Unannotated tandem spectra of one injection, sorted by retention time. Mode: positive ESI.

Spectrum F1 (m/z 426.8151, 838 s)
intense at m/z 426.816.
faint at m/z 162.955.

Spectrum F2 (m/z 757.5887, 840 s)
intense at m/z 757.586; 757.594.
moderate at m/z 281.046; 421.335; 460.305; 461.288; 519.966; 609.988.

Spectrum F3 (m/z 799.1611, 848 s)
intense at m/z 787.659; 787.671; 787.691; 788.655; 799.153; 799.161; 799.169.

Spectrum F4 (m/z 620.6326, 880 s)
intense at m/z 620.623; 620.630; 620.637.
faint at m/z 59.062.

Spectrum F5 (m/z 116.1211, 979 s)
intense at m/z 74.098.
moderate at m/z 72.084.

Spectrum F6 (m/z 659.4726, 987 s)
intense at m/z 659.257; 659.272; 659.279; 659.290; 659.297; 659.373; 659.457; 659.468; 659.475; 659.482; 659.489; 659.504; 659.515; 659.522; 659.551; 659.965.

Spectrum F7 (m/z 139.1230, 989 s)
intense at m/z 139.122; 139.126.
moderate at m/z 97.073.
faint at m/z 56.052; 57.042; 67.056; 69.032; 69.073; 80.946; 83.049; 83.062; 96.065; 97.062.

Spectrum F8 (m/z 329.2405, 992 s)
intense at m/z 174.987; 174.994; 250.994; 252.988; 252.997; 329.242.
moderate at m/z 98.987; 176.990.

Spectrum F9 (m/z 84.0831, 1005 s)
intense at m/z 84.080; 84.085.
moderate at m/z 84.043; 84.056.

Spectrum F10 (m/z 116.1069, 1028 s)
intense at m/z 74.098.
moderate at m/z 72.082.

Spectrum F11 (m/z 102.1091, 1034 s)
intense at m/z 60.047; 60.085; 74.097; 74.102.
moderate at m/z 58.070.

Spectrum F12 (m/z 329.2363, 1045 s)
intense at m/z 174.994; 250.999; 329.235; 329.240.
moderate at m/z 98.981; 98.988; 174.990; 176.985; 252.990; 252.999.

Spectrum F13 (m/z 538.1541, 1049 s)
intense at m/z 538.151.
moderate at m/z 282.042; 283.044; 433.857; 505.102; 521.123.

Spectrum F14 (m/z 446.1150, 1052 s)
intense at m/z 59.063; 342.018; 430.104; 446.114.

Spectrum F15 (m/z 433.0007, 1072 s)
intense at m/z 186.998; 268.989; 268.996; 269.003; 433.004.
moderate at m/z 104.992; 186.992; 187.002.

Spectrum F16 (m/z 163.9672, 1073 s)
intense at m/z 163.969.
moderate at m/z 78.950; 119.978; 120.077; 122.939; 122.944; 135.104; 135.966; 150.946.
faint at m/z 63.931.

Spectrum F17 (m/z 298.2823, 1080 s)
intense at m/z 298.281.
moderate at m/z 57.074; 192.180; 248.240; 266.252; 290.942.

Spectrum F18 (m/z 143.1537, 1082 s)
intense at m/z 143.151; 143.154; 143.158.
moderate at m/z 59.061; 59.069; 82.997; 84.083; 101.107; 101.112; 102.089; 115.076.

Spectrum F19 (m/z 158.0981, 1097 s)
intense at m/z 98.973; 98.977; 98.980; 98.982.
moderate at m/z 54.984; 140.000.

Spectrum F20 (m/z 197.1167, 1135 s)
intense at m/z 113.032; 152.924; 155.079.
moderate at m/z 58.086; 98.984; 138.086; 138.892; 151.077.

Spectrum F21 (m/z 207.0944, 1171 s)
intense at m/z 64.978; 89.058; 146.913; 146.918; 146.921; 151.024; 151.027; 151.097.

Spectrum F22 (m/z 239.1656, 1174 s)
intense at m/z 84.081; 89.061; 133.083; 133.086; 177.112; 194.922; 197.096.

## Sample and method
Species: Homo sapiens
Preparation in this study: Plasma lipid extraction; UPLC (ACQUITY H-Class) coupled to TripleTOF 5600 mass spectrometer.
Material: plasma
Clinical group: cervical cancer
Project: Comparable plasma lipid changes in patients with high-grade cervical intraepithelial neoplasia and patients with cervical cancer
